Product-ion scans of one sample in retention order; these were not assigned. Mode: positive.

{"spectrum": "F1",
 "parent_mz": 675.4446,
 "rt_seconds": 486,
 "mz": [151.1075, 171.0883, 173.1299, 184.0758, 200.9478, 257.1536, 310.9153, 388.3308, 394.3385, 404.9168, 417.7314, 443.1380, 447.3036, 513.3386, 516.4666, 532.4678, 548.4868, 550.4835],
 "rel_int": [742, 567, 629, 598, 1000, 577, 588, 609, 650, 577, 629, 619, 794, 670, 639, 577, 629, 928]}

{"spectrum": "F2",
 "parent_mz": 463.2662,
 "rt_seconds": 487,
 "mz": [115.0552, 159.9628, 184.0737, 186.9850, 198.9935, 206.1166, 221.0435, 247.0810, 277.2157, 286.9958, 350.2981, 355.2222, 356.2269, 356.3169, 357.2238, 373.2404, 374.2385, 407.2002],
 "rel_int": [129, 109, 137, 116, 109, 124, 122, 116, 127, 154, 122, 1000, 486, 114, 114, 119, 119, 144]}

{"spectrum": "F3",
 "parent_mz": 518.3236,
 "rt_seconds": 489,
 "mz": [158.9574, 166.0917, 184.0627, 218.1119, 226.9572, 239.1404, 243.9477, 252.9937, 287.1338, 333.2679, 395.3281, 459.2274, 460.3882, 473.3926, 479.3046, 498.4968, 515.3349, 516.3382],
 "rel_int": [553, 947, 592, 605, 947, 724, 697, 645, 579, 1000, 658, 605, 619, 750, 803, 592, 579, 579]}

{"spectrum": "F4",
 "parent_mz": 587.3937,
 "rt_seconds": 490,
 "mz": [143.0853, 165.0889, 173.0568, 184.0705, 197.0410, 219.1474, 225.0703, 279.1201, 295.0786, 421.2944, 441.7737, 445.2649, 487.4143, 501.2502, 519.8436, 570.4218, 571.3633, 585.3978],
 "rel_int": [716, 693, 727, 1000, 614, 830, 636, 557, 568, 579, 693, 739, 659, 671, 648, 614, 602, 568]}

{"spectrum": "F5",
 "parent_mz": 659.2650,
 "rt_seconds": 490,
 "mz": [138.0877, 141.0595, 184.0764, 226.9551, 245.1228, 246.9427, 303.1151, 322.0784, 341.2934, 347.0159, 376.3227, 376.7051, 516.4799, 517.4801, 534.4891, 535.4897, 560.3520, 601.3450],
 "rel_int": [253, 258, 267, 271, 280, 236, 236, 240, 240, 258, 378, 249, 431, 369, 1000, 311, 311, 289]}

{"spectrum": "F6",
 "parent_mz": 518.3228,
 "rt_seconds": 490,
 "mz": [97.0993, 158.9596, 201.0871, 209.1098, 253.0724, 262.1790, 281.0853, 283.2588, 428.2796, 450.7578, 453.3262, 479.3169, 484.3129, 499.7765, 515.3891, 516.2109, 516.3930, 516.4596],
 "rel_int": [518, 544, 544, 552, 535, 579, 465, 474, 491, 447, 500, 1000, 447, 500, 737, 465, 588, 623]}

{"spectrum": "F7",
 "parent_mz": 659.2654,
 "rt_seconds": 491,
 "mz": [129.0500, 158.9673, 184.0710, 201.1267, 333.6636, 340.2979, 372.8948, 376.3318, 381.2692, 429.2894, 435.2768, 516.4760, 534.4898, 535.4753, 535.5333, 536.5074, 544.4262, 657.4760],
 "rel_int": [286, 652, 539, 365, 388, 399, 331, 315, 348, 292, 421, 477, 1000, 477, 331, 388, 298, 371]}

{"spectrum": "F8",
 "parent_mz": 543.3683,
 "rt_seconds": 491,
 "mz": [124.9571, 200.9524, 238.9432, 250.1745, 313.0988, 343.2228, 353.2746, 385.8684, 411.1968, 419.2383, 474.1449, 474.3312, 474.8038, 475.2766, 476.3184, 479.3066, 479.3198, 504.2939],
 "rel_int": [337, 1000, 290, 308, 355, 296, 444, 284, 331, 331, 314, 391, 302, 308, 290, 302, 272, 302]}

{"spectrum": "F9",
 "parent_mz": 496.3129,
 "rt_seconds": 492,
 "mz": [158.9595, 184.0814, 207.1346, 226.9511, 227.9547, 294.9387, 326.6736, 399.3184, 404.9054, 427.3083, 440.0856, 440.3278, 453.3312, 455.3161, 457.3235, 458.3246, 491.3902, 494.2353],
 "rel_int": [178, 202, 192, 515, 175, 256, 209, 226, 172, 192, 172, 178, 182, 189, 1000, 256, 189, 189]}

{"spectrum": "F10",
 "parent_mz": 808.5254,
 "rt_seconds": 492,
 "mz": [143.0687, 184.0725, 199.0997, 243.9372, 336.2934, 336.9297, 375.2197, 430.9197, 441.3306, 492.2596, 495.4129, 536.2796, 722.4355, 742.3682, 804.5950, 805.5281, 806.5278, 806.6035],
 "rel_int": [105, 563, 113, 113, 117, 149, 123, 130, 117, 115, 117, 107, 113, 113, 117, 1000, 241, 157]}

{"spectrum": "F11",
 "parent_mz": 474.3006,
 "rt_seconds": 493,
 "mz": [127.0729, 145.0755, 181.9817, 184.0736, 200.9525, 250.1848, 253.1869, 283.2722, 291.2119, 318.1162, 327.3004, 337.7115, 419.2227, 431.3461, 433.3116, 440.1949, 447.7344, 471.3656],
 "rel_int": [675, 807, 639, 639, 759, 723, 663, 831, 699, 795, 855, 867, 1000, 735, 699, 723, 663, 687]}

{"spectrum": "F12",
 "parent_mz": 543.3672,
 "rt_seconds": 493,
 "mz": [107.9675, 109.1037, 141.0504, 158.9575, 191.0370, 200.9520, 203.1756, 279.1640, 333.9551, 339.2851, 381.2349, 455.2360, 475.3251, 479.2904, 482.3713, 485.3306, 517.2933, 524.3375],
 "rel_int": [851, 1000, 761, 731, 746, 911, 896, 881, 731, 776, 746, 836, 911, 761, 731, 911, 896, 970]}

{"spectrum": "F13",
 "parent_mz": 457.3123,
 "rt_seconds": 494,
 "mz": [119.0839, 139.0346, 145.1021, 175.0449, 184.0793, 185.1366, 199.1761, 240.0897, 269.1800, 307.1662, 317.1731, 325.1979, 369.2081, 385.3029, 439.3104, 440.3500, 455.2748, 455.3336],
 "rel_int": [166, 166, 175, 192, 172, 177, 169, 163, 210, 166, 157, 163, 207, 166, 175, 169, 163, 1000]}

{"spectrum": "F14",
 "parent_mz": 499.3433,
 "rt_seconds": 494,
 "mz": [125.9873, 129.0526, 133.0853, 158.9614, 217.0409, 226.9559, 237.1139, 253.1049, 294.1301, 296.2158, 300.0507, 302.2402, 312.1496, 371.2425, 457.3359, 458.3234, 477.2368, 497.3341],
 "rel_int": [471, 414, 385, 557, 402, 310, 293, 299, 293, 299, 350, 350, 322, 632, 1000, 494, 333, 368]}

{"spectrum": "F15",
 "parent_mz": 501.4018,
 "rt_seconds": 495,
 "mz": [90.9808, 123.0826, 158.9613, 164.0820, 184.0713, 206.0827, 231.2032, 301.2142, 338.6968, 397.3181, 427.3224, 443.3163, 445.2580, 459.3384, 469.2883, 486.5030, 499.2871, 499.3588],
 "rel_int": [577, 307, 423, 350, 337, 331, 325, 1000, 405, 313, 344, 350, 325, 313, 350, 337, 442, 847]}

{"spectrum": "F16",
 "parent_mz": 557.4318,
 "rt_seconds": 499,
 "mz": [149.0235, 159.9702, 209.1217, 212.0907, 219.0948, 220.9368, 235.0129, 257.0809, 301.2086, 303.2162, 328.7457, 369.1578, 378.0938, 383.7492, 397.2338, 400.3058, 555.3584, 555.3878],
 "rel_int": [163, 215, 166, 192, 183, 203, 163, 212, 1000, 169, 195, 174, 189, 195, 195, 177, 157, 180]}

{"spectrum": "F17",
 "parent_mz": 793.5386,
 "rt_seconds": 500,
 "mz": [115.0724, 125.0977, 184.0717, 226.9524, 250.1768, 253.1652, 313.2125, 349.0964, 386.7616, 390.3511, 392.2170, 407.2062, 409.1225, 450.3583, 625.3393, 702.3756, 758.3652, 791.5519],
 "rel_int": [479, 363, 1000, 438, 370, 390, 390, 390, 370, 425, 356, 541, 397, 363, 363, 370, 370, 521]}

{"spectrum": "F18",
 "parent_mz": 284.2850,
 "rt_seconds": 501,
 "mz": [95.0863, 97.0702, 97.1024, 100.0793, 102.0930, 115.0936, 116.1072, 121.0989, 125.0953, 128.0800, 128.1025, 145.0972, 156.1324, 186.1777, 198.2138, 200.2060, 222.1426, 238.2551],
 "rel_int": [216, 239, 169, 159, 1000, 203, 395, 206, 306, 186, 219, 189, 186, 196, 193, 206, 216, 173]}

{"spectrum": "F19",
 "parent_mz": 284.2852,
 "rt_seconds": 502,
 "mz": [93.0709, 95.0884, 96.0805, 102.0907, 114.0906, 116.1062, 117.1157, 127.1155, 128.1047, 130.1247, 135.1236, 144.1451, 146.1105, 172.0611, 172.1672, 214.2188, 228.2286, 244.2455],
 "rel_int": [132, 122, 116, 1000, 128, 557, 136, 124, 132, 222, 118, 242, 118, 120, 192, 154, 134, 142]}

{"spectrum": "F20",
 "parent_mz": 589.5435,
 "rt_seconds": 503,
 "mz": [158.9650, 210.0899, 220.9280, 279.0643, 305.1740, 306.2766, 307.2820, 308.2881, 309.2762, 377.2547, 393.0800, 407.3205, 450.3322, 452.3532, 529.3531, 551.3961, 587.2335, 587.3748],
 "rel_int": [52, 53, 54, 51, 52, 1000, 145, 103, 78, 55, 57, 66, 67, 55, 55, 51, 83, 82]}

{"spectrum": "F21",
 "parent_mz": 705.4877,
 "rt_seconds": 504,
 "mz": [123.1132, 162.0966, 182.0836, 184.0728, 184.1141, 226.9510, 279.1805, 311.0775, 324.1753, 327.2246, 328.2298, 347.2278, 379.1742, 485.2690, 489.0202, 499.2525, 523.4377, 645.4789],
 "rel_int": [353, 387, 380, 893, 353, 1000, 453, 360, 373, 467, 407, 367, 353, 380, 360, 480, 853, 380]}

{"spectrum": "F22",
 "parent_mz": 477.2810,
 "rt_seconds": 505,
 "mz": [131.0428, 173.0755, 177.0859, 222.1573, 327.2247, 339.2237, 343.2197, 365.1919, 369.2386, 370.2400, 379.1821, 387.2386, 415.3809, 437.2949, 439.3226, 461.3026, 475.3256, 475.7504],
 "rel_int": [128, 149, 138, 144, 131, 133, 162, 136, 1000, 504, 136, 136, 162, 146, 154, 157, 407, 141]}

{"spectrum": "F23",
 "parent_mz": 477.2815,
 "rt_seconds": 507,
 "mz": [161.1275, 179.0615, 184.0736, 221.1288, 263.1985, 273.1709, 293.1505, 322.2251, 323.2154, 369.2381, 370.2423, 402.0512, 435.3142, 439.3011, 439.4221, 449.2889, 475.2723, 475.3276],
 "rel_int": [280, 246, 377, 246, 269, 314, 251, 246, 349, 1000, 554, 240, 246, 332, 246, 246, 280, 509]}

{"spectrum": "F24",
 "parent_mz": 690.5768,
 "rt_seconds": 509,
 "mz": [184.0678, 198.0033, 217.1165, 221.1555, 277.1058, 313.1481, 315.2329, 316.2797, 321.2827, 332.2900, 333.1259, 333.2937, 381.2973, 382.3006, 421.8954, 506.3877, 557.3743, 688.4242],
 "rel_int": [91, 47, 47, 50, 48, 46, 46, 48, 61, 399, 46, 168, 1000, 340, 48, 51, 68, 48]}

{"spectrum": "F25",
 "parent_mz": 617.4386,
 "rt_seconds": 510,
 "mz": [107.9696, 150.0287, 158.9623, 167.0701, 176.0678, 207.1207, 217.9476, 219.2098, 267.1266, 311.1410, 327.2256, 345.2580, 375.3245, 387.1486, 414.8093, 423.3608, 559.1904, 559.2986],
 "rel_int": [718, 732, 662, 690, 690, 690, 789, 803, 873, 648, 831, 747, 648, 732, 845, 676, 634, 1000]}

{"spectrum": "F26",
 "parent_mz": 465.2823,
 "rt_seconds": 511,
 "mz": [123.1200, 175.1136, 177.0994, 184.0793, 207.0693, 217.1259, 226.2788, 271.2377, 294.1164, 351.1779, 357.2406, 358.2431, 359.2571, 362.3418, 375.2593, 389.2153, 417.3631, 447.2625],
 "rel_int": [88, 88, 77, 74, 72, 80, 72, 85, 83, 85, 1000, 189, 118, 78, 72, 98, 88, 75]}

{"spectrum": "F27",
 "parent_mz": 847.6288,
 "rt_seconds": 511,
 "mz": [184.0737, 226.9397, 226.9600, 227.1808, 240.1112, 273.0960, 302.2194, 376.4167, 435.3237, 436.3285, 437.3321, 447.3307, 453.3359, 454.3442, 463.3486, 507.9352, 636.4159, 844.6400],
 "rel_int": [752, 102, 97, 100, 131, 99, 97, 104, 1000, 279, 140, 111, 398, 237, 97, 100, 97, 107]}

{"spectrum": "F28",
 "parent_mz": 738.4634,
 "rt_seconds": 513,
 "mz": [106.9381, 135.1201, 143.0832, 155.0079, 184.0748, 249.2567, 269.2117, 341.3038, 381.2915, 383.1686, 421.2747, 476.3497, 492.9142, 541.8391, 553.4823, 554.4861, 555.4877, 736.5626],
 "rel_int": [126, 132, 132, 130, 252, 122, 284, 309, 290, 122, 156, 124, 119, 121, 1000, 443, 234, 185]}

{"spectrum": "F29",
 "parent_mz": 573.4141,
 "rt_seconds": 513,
 "mz": [95.0863, 104.1108, 123.9360, 201.0480, 213.1209, 242.9378, 273.1878, 299.1650, 307.1588, 320.2068, 335.1818, 387.2934, 397.2934, 434.2691, 503.3771, 503.4281, 504.3655, 570.3626],
 "rel_int": [587, 733, 653, 880, 627, 640, 720, 760, 653, 786, 720, 720, 733, 720, 1000, 693, 813, 707]}

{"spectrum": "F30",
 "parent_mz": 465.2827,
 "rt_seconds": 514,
 "mz": [96.0922, 139.0800, 160.0207, 165.0902, 177.0928, 181.1244, 229.1165, 249.1499, 262.9221, 317.2012, 320.2354, 357.2388, 358.2451, 360.2572, 400.2822, 427.3545, 445.3682, 463.3303],
 "rel_int": [445, 399, 695, 430, 664, 445, 477, 484, 406, 555, 406, 1000, 718, 406, 469, 961, 750, 445]}

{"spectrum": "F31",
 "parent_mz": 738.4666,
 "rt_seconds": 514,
 "mz": [119.0859, 155.0104, 179.1764, 243.9471, 269.2104, 273.1320, 287.2266, 288.9275, 294.9461, 310.3026, 341.3038, 368.2982, 381.2856, 421.2751, 553.4834, 554.4871, 555.4877, 636.3853],
 "rel_int": [98, 75, 71, 104, 220, 72, 137, 73, 89, 70, 98, 70, 75, 127, 1000, 424, 86, 75]}

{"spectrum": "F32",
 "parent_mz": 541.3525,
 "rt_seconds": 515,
 "mz": [100.0755, 158.9653, 173.1281, 200.9517, 226.9500, 253.2000, 255.0560, 265.0850, 278.1844, 279.2675, 289.1614, 366.9060, 384.2569, 479.3391, 482.3634, 497.5342, 501.3503, 538.3112],
 "rel_int": [390, 471, 423, 1000, 496, 553, 488, 650, 406, 480, 447, 585, 471, 390, 496, 341, 349, 390]}

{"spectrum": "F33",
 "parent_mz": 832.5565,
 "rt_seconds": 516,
 "mz": [184.0745, 185.0753, 226.9506, 251.1487, 356.1930, 404.3739, 423.2381, 425.2029, 460.1325, 552.1818, 561.1664, 576.3326, 606.3888, 618.3115, 624.4666, 658.4117, 665.4914, 706.5637],
 "rel_int": [1000, 120, 88, 85, 90, 93, 97, 129, 84, 109, 94, 88, 138, 88, 124, 91, 85, 84]}

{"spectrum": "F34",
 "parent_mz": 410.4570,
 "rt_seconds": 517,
 "mz": [120.0871, 149.1341, 155.0819, 156.0131, 158.1907, 170.0544, 171.1149, 195.1187, 201.1159, 225.1592, 242.1724, 242.2856, 252.1916, 265.2046, 309.3148, 347.1874, 350.3018, 392.3270],
 "rel_int": [771, 879, 735, 759, 735, 1000, 735, 747, 723, 868, 735, 831, 759, 1000, 831, 892, 723, 771]}

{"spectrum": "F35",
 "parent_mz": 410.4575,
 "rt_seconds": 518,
 "mz": [97.0679, 123.1196, 136.9372, 170.1033, 172.1182, 185.1305, 191.1218, 193.1605, 197.1333, 199.1536, 209.0867, 211.1060, 224.1486, 226.1703, 242.2773, 248.1513, 251.1701, 278.2032],
 "rel_int": [439, 538, 454, 485, 522, 734, 485, 454, 1000, 651, 477, 447, 462, 522, 811, 485, 454, 500]}

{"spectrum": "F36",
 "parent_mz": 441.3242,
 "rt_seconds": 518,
 "mz": [97.0836, 109.0619, 123.0864, 147.1172, 150.1331, 155.0100, 155.0918, 184.0732, 191.0751, 195.1126, 197.0773, 205.1942, 229.1581, 236.1549, 270.2020, 381.2962, 383.3275, 409.3402],
 "rel_int": [864, 803, 803, 742, 879, 879, 970, 848, 924, 848, 939, 773, 1000, 697, 727, 758, 939, 742]}

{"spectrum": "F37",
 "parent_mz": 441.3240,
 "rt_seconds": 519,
 "mz": [130.1110, 133.0148, 159.1496, 183.1528, 184.1157, 186.1250, 201.0599, 221.1823, 259.8206, 316.3831, 326.2621, 338.2960, 365.3689, 365.3993, 410.4301, 423.4102, 438.3741, 439.3164],
 "rel_int": [413, 532, 725, 954, 413, 495, 495, 468, 642, 422, 532, 550, 458, 1000, 495, 431, 550, 477]}

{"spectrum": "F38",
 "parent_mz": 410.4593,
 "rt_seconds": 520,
 "mz": [109.1208, 111.1489, 123.1440, 125.0285, 131.1164, 135.1490, 159.1521, 160.1530, 169.1445, 171.1566, 184.1076, 187.2073, 197.1738, 213.2100, 215.1967, 285.1381, 287.2999, 325.3783],
 "rel_int": [484, 468, 627, 476, 492, 468, 675, 516, 611, 1000, 476, 484, 452, 580, 460, 540, 508, 540]}

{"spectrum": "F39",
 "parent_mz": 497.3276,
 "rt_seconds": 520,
 "mz": [90.9963, 105.0960, 153.0721, 158.9947, 166.0910, 183.1070, 184.1147, 185.1271, 226.9985, 295.0022, 324.2484, 386.3348, 429.3530, 441.4299, 450.8340, 454.4418, 495.4310, 495.4709],
 "rel_int": [336, 485, 492, 930, 524, 336, 774, 344, 1000, 383, 469, 375, 383, 469, 359, 328, 477, 859]}

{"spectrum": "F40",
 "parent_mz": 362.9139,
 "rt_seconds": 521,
 "mz": [117.1000, 139.0644, 149.0567, 150.0585, 157.1340, 158.9957, 159.1524, 160.0048, 207.2570, 227.0022, 273.2335, 295.1669, 299.3328, 305.2780, 307.1483, 309.2063, 325.2820, 361.3182],
 "rel_int": [265, 233, 213, 169, 342, 1000, 185, 161, 261, 209, 149, 185, 209, 173, 129, 185, 197, 402]}

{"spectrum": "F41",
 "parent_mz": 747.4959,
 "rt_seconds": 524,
 "mz": [158.9589, 163.1500, 184.0732, 200.9490, 221.1589, 226.9528, 321.2727, 336.9279, 341.9234, 378.9070, 404.9055, 407.8632, 409.1101, 471.7959, 522.8215, 562.4568, 601.4347, 745.4635],
 "rel_int": [371, 387, 597, 1000, 508, 476, 379, 677, 427, 452, 726, 411, 484, 597, 403, 379, 419, 395]}

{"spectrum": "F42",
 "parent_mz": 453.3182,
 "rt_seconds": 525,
 "mz": [149.0268, 168.0447, 179.0734, 195.1030, 205.1559, 233.1842, 301.1353, 309.2988, 335.2747, 337.1321, 371.0589, 373.2396, 385.2264, 386.2466, 397.1686, 435.3130, 436.4848, 451.3289],
 "rel_int": [324, 428, 331, 310, 276, 303, 255, 393, 303, 558, 393, 269, 365, 303, 324, 262, 372, 1000]}

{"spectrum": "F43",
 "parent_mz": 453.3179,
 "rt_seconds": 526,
 "mz": [105.0719, 142.1047, 209.0795, 209.1716, 219.0604, 287.1217, 315.1570, 325.1199, 340.2412, 341.3029, 343.1548, 387.2598, 411.3083, 418.3204, 421.3162, 437.3537, 450.2961, 451.3191],
 "rel_int": [617, 1000, 765, 647, 838, 676, 676, 617, 617, 617, 676, 838, 676, 588, 632, 603, 853, 603]}

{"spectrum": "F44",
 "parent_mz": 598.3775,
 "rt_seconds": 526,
 "mz": [158.9643, 161.8188, 184.0771, 224.1114, 239.1446, 243.9449, 269.1416, 302.2550, 327.9105, 328.8939, 380.2541, 395.2113, 421.7547, 443.3340, 497.3974, 561.4586, 583.6053, 595.3757],
 "rel_int": [1000, 674, 696, 652, 663, 587, 620, 544, 609, 576, 696, 750, 609, 533, 685, 739, 565, 609]}

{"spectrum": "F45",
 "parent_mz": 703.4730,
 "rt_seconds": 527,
 "mz": [135.0027, 164.0415, 200.9529, 216.9213, 226.9536, 229.9919, 294.9469, 323.0742, 329.1117, 343.1401, 346.2715, 362.9246, 377.3104, 407.1174, 430.9223, 464.3616, 469.2505, 559.4468],
 "rel_int": [148, 156, 156, 153, 1000, 159, 304, 187, 159, 198, 175, 189, 159, 156, 150, 148, 164, 150]}

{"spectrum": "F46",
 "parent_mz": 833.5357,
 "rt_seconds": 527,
 "mz": [128.9536, 169.1635, 172.1454, 184.0749, 228.9488, 288.9286, 301.1039, 400.3156, 402.3329, 425.3098, 441.3333, 465.2412, 686.4558, 705.5244, 776.4832, 782.5618, 816.6005, 831.6021],
 "rel_int": [142, 135, 137, 1000, 135, 133, 145, 133, 142, 174, 137, 140, 135, 142, 154, 137, 154, 133]}

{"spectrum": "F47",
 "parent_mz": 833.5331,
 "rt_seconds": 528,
 "mz": [184.0737, 191.0891, 226.9459, 327.2223, 337.2360, 360.3285, 434.3517, 482.3666, 486.7957, 509.2268, 514.4677, 598.4310, 629.3703, 709.5228, 719.3957, 733.5135, 771.6234, 787.3921],
 "rel_int": [1000, 182, 237, 150, 172, 161, 150, 153, 164, 142, 145, 148, 140, 156, 148, 140, 185, 142]}

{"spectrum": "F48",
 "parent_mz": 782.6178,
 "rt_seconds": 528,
 "mz": [158.9605, 184.0720, 226.9528, 275.1614, 297.1956, 359.2678, 361.3190, 363.3912, 381.2942, 382.3074, 383.3110, 384.3065, 385.2279, 421.3272, 472.2275, 611.4069, 683.4938, 764.5557],
 "rel_int": [97, 217, 56, 52, 56, 50, 56, 50, 96, 1000, 357, 79, 96, 81, 51, 59, 61, 68]}

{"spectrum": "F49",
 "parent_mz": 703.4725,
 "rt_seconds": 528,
 "mz": [158.9639, 193.0501, 226.9486, 240.0922, 249.1078, 294.9307, 294.9868, 296.3008, 298.9135, 347.2759, 423.3371, 455.2866, 484.3048, 567.2805, 615.1771, 619.3998, 684.3890, 701.4479],
 "rel_int": [253, 221, 1000, 157, 154, 189, 238, 195, 174, 177, 282, 180, 189, 154, 183, 163, 195, 177]}

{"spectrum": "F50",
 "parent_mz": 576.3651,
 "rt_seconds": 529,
 "mz": [151.0001, 158.9630, 201.1042, 249.1116, 266.9668, 284.9189, 303.1500, 307.9367, 321.2007, 336.2461, 337.2541, 395.3396, 404.9215, 437.3512, 443.3524, 465.3373, 486.3476, 574.3409],
 "rel_int": [731, 1000, 688, 613, 624, 527, 634, 516, 721, 677, 581, 559, 677, 538, 581, 634, 527, 721]}

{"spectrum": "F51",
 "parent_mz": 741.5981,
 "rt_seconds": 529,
 "mz": [164.0635, 184.0728, 200.9507, 220.1799, 226.9443, 270.2284, 302.1356, 327.2423, 336.9247, 357.1469, 382.3074, 383.3085, 475.3722, 520.3614, 540.8983, 553.4423, 597.3698, 644.4321],
 "rel_int": [112, 130, 139, 98, 128, 95, 76, 80, 139, 89, 1000, 367, 83, 86, 83, 96, 90, 80]}

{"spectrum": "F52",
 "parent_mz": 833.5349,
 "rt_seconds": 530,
 "mz": [104.1125, 131.0859, 184.0722, 226.9491, 243.1391, 256.2134, 316.1983, 343.8979, 359.2223, 362.9333, 424.8979, 489.8959, 515.8767, 617.5682, 636.3490, 762.4514, 831.5811, 831.9197],
 "rel_int": [133, 113, 1000, 256, 115, 111, 129, 119, 115, 178, 121, 111, 215, 141, 146, 150, 113, 125]}

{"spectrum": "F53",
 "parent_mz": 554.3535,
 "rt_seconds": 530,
 "mz": [133.0892, 183.0672, 193.1214, 214.0450, 226.9479, 260.2391, 261.1163, 279.8683, 293.1021, 330.1786, 333.1905, 385.3557, 458.0581, 464.3536, 471.3184, 538.3221, 552.2168, 552.3758],
 "rel_int": [546, 407, 463, 435, 1000, 546, 491, 463, 416, 518, 620, 454, 435, 482, 472, 463, 416, 648]}

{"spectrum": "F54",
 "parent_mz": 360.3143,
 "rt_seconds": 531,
 "mz": [103.0511, 105.0687, 116.1052, 138.0454, 158.9644, 215.1028, 233.1031, 249.0484, 358.1698],
 "rel_int": [359, 511, 145, 557, 840, 1000, 328, 359, 153]}

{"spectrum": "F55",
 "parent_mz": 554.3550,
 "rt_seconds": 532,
 "mz": [119.0724, 128.9503, 184.0675, 191.1821, 200.9541, 208.1350, 226.9615, 251.0908, 271.1577, 280.8913, 283.9817, 293.1260, 317.1112, 334.6670, 393.2639, 451.2600, 473.3165, 498.4597],
 "rel_int": [595, 696, 1000, 747, 810, 696, 696, 557, 595, 532, 646, 874, 696, 646, 646, 569, 532, 658]}

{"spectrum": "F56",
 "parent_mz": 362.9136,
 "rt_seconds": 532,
 "mz": [105.0690, 123.9821, 138.1249, 158.9583, 207.1657, 220.0465, 226.9518, 230.0685, 251.1981, 256.2638, 268.3108, 305.1276, 325.2249],
 "rel_int": [494, 603, 675, 1000, 434, 386, 615, 566, 386, 603, 458, 795, 627]}

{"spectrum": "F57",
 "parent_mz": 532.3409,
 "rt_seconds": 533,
 "mz": [188.1021, 190.9240, 200.9462, 226.9523, 243.1081, 261.9247, 273.1019, 276.9170, 303.2471, 362.9455, 444.3210, 465.3159, 473.2961, 499.2699, 516.3243, 529.3936, 530.3269, 530.4381],
 "rel_int": [1000, 532, 662, 572, 662, 610, 662, 675, 624, 883, 844, 610, 624, 727, 559, 572, 559, 689]}

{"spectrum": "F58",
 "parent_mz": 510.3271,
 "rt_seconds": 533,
 "mz": [104.1148, 109.1014, 133.0888, 182.9949, 185.8896, 200.9481, 235.1042, 239.9503, 255.1156, 359.2638, 361.2355, 441.3224, 448.2730, 453.3351, 464.3376, 467.3185, 471.2839, 508.4365],
 "rel_int": [531, 729, 630, 556, 568, 852, 630, 617, 556, 580, 531, 556, 506, 691, 630, 580, 1000, 741]}

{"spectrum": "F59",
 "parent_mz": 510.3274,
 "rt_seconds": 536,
 "mz": [133.0851, 164.0510, 179.1097, 192.0644, 226.9436, 269.1372, 283.0512, 290.9063, 319.2281, 453.3302, 465.8103, 467.3347, 472.3489, 489.8349, 507.2800, 507.4200, 508.2801, 508.3772],
 "rel_int": [481, 463, 500, 481, 583, 463, 445, 454, 574, 611, 454, 1000, 481, 565, 593, 991, 593, 583]}

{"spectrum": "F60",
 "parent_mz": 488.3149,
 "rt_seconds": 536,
 "mz": [145.0994, 173.1409, 200.9543, 210.0812, 212.9524, 224.0955, 227.1266, 267.1265, 304.2603, 351.3006, 356.1327, 378.3029, 397.3330, 449.3571, 455.7542, 472.9114, 485.3669, 486.4931],
 "rel_int": [595, 703, 757, 662, 635, 675, 662, 608, 608, 919, 541, 730, 554, 811, 675, 541, 541, 1000]}

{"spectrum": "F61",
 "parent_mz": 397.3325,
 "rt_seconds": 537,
 "mz": [123.1180, 131.0842, 142.0761, 155.0838, 157.0998, 159.1173, 163.1434, 185.1301, 197.1316, 199.1478, 211.1463, 213.1627, 225.1608, 229.1929, 237.1601, 253.1916, 329.2419, 379.3291],
 "rel_int": [497, 346, 308, 381, 701, 739, 330, 292, 506, 443, 899, 638, 1000, 343, 368, 308, 299, 790]}

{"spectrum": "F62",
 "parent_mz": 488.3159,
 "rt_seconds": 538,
 "mz": [150.9267, 184.0706, 200.9489, 214.9548, 226.9492, 252.1299, 283.1009, 321.1684, 321.2397, 340.3089, 353.1413, 360.0675, 410.3497, 417.0732, 449.4365, 470.8080, 485.3287, 486.3518],
 "rel_int": [573, 1000, 524, 598, 731, 646, 500, 512, 622, 585, 561, 585, 646, 512, 537, 841, 610, 841]}

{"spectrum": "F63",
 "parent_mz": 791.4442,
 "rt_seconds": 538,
 "mz": [131.0859, 184.0724, 185.0795, 185.1495, 222.0916, 239.0908, 241.0149, 273.1807, 294.9386, 314.3183, 349.2068, 358.2797, 360.3247, 363.9980, 412.7843, 445.2525, 603.4260, 789.5318],
 "rel_int": [99, 1000, 118, 97, 122, 107, 112, 107, 116, 108, 110, 107, 99, 107, 120, 138, 107, 125]}

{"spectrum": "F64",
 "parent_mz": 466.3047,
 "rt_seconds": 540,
 "mz": [158.9624, 180.9172, 226.9549, 249.1559, 282.2814, 309.2724, 341.2718, 359.2073, 379.3329, 389.2617, 405.3401, 410.0115, 421.7280, 423.3234, 432.3631, 432.4417, 433.3071, 463.3006],
 "rel_int": [560, 933, 800, 560, 586, 760, 640, 626, 733, 586, 720, 827, 787, 1000, 654, 654, 654, 720]}

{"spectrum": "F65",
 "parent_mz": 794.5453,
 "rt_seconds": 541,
 "mz": [184.0735, 185.0757, 226.9524, 259.1270, 277.0695, 285.1912, 441.3299, 466.3340, 507.2527, 514.1562, 564.3596, 611.4580, 629.4751, 631.4589, 687.4798, 688.4685, 736.4506, 737.4691],
 "rel_int": [1000, 329, 311, 214, 204, 211, 307, 204, 311, 204, 211, 250, 207, 239, 225, 250, 264, 204]}

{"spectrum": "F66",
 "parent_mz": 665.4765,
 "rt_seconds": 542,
 "mz": [130.0019, 148.0129, 166.0217, 226.9482, 242.9434, 250.1145, 355.2544, 374.9110, 500.4826, 540.4716, 541.4740, 542.4777, 544.4722, 544.5464, 558.4818, 559.4858, 560.4928, 663.4052],
 "rel_int": [201, 1000, 47, 46, 44, 45, 62, 45, 63, 962, 482, 130, 48, 45, 759, 258, 141, 49]}

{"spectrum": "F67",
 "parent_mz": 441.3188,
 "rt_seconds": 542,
 "mz": [93.0728, 170.0721, 184.0720, 185.1331, 193.1687, 200.9431, 215.1414, 271.1973, 293.1604, 295.2358, 296.2386, 299.1642, 324.2535, 325.1428, 331.2540, 423.1999, 438.4955, 439.5068],
 "rel_int": [152, 178, 168, 168, 149, 158, 181, 221, 168, 158, 221, 191, 149, 162, 264, 152, 782, 1000]}

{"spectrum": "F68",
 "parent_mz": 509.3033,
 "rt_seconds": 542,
 "mz": [104.1085, 220.9422, 226.9401, 245.0822, 251.1353, 289.0823, 297.1436, 310.1264, 347.3161, 395.3194, 429.3179, 441.3305, 442.3342, 443.3381, 444.3582, 453.3345, 463.3126, 507.3684],
 "rel_int": [107, 81, 134, 107, 103, 128, 91, 83, 140, 150, 95, 1000, 459, 132, 95, 93, 83, 128]}

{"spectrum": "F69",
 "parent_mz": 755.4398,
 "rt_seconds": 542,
 "mz": [143.0900, 158.9608, 184.0741, 206.0160, 209.0608, 226.9511, 229.9782, 294.2177, 337.0965, 378.8905, 397.1813, 496.3298, 573.4518, 616.5243, 666.5335, 687.4829, 688.4826, 689.4957],
 "rel_int": [106, 101, 185, 110, 97, 110, 103, 97, 112, 110, 118, 119, 213, 108, 106, 1000, 308, 157]}

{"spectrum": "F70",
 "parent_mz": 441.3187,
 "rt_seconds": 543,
 "mz": [133.0664, 137.1328, 164.9848, 191.1052, 214.2461, 226.9566, 241.1970, 242.2830, 243.2908, 321.2002, 331.2610, 332.2681, 400.2769, 415.3108, 424.3223, 438.3209, 438.4973, 439.5046],
 "rel_int": [179, 194, 134, 143, 140, 194, 158, 263, 152, 143, 146, 146, 176, 137, 140, 170, 884, 1000]}

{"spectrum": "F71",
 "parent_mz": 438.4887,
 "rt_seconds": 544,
 "mz": [109.0659, 121.0963, 128.9617, 135.0780, 158.9721, 161.0110, 174.0949, 186.2202, 189.0857, 197.0716, 214.2495, 223.0504, 242.2848, 243.0891, 270.3098, 407.7250, 418.4517, 435.4049],
 "rel_int": [454, 473, 563, 400, 473, 454, 427, 600, 491, 491, 1000, 546, 973, 527, 818, 500, 491, 445]}

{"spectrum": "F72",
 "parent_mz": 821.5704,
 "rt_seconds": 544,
 "mz": [184.0710, 185.0789, 226.9470, 312.2643, 413.3622, 435.2803, 468.4241, 531.1250, 611.4105, 676.4243, 687.4808, 688.4592, 689.4504, 694.4753, 764.4940, 787.4183, 804.6165, 818.5290],
 "rel_int": [467, 185, 176, 198, 205, 169, 217, 201, 195, 173, 1000, 214, 179, 169, 173, 166, 176, 377]}

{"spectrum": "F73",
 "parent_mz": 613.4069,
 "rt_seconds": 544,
 "mz": [116.0495, 145.1038, 165.0282, 200.9458, 202.9567, 205.0829, 279.1565, 324.8664, 334.2560, 335.0825, 341.1791, 342.2166, 367.1826, 415.2702, 438.2500, 597.4857, 610.3447, 611.2787],
 "rel_int": [624, 576, 530, 683, 1000, 671, 636, 706, 588, 518, 636, 530, 918, 671, 636, 553, 647, 541]}

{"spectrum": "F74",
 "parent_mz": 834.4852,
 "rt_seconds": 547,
 "mz": [184.0726, 226.9523, 267.0959, 277.1796, 278.1792, 294.9366, 307.2689, 313.2717, 320.0605, 351.2090, 430.9094, 617.4756, 617.5610, 618.4785, 619.4658, 649.5087, 650.5120, 802.4566],
 "rel_int": [221, 241, 118, 309, 134, 186, 150, 130, 129, 127, 230, 1000, 120, 334, 129, 427, 291, 121]}

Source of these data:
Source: Acropora yongei
Mass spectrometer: maXis
Preparation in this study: Coral tissue extracted in 70% methanol, amitriptyline standard added, methanol blanks on 96-well plates; UPLC C18 with maXis Q-TOF, positive ESI, data-dependent MS/MS.
Run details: method: C18 UPLC, positive ESI, maXis Q-TOF; material: coral tissue extract; extract: 70% methanol
Study: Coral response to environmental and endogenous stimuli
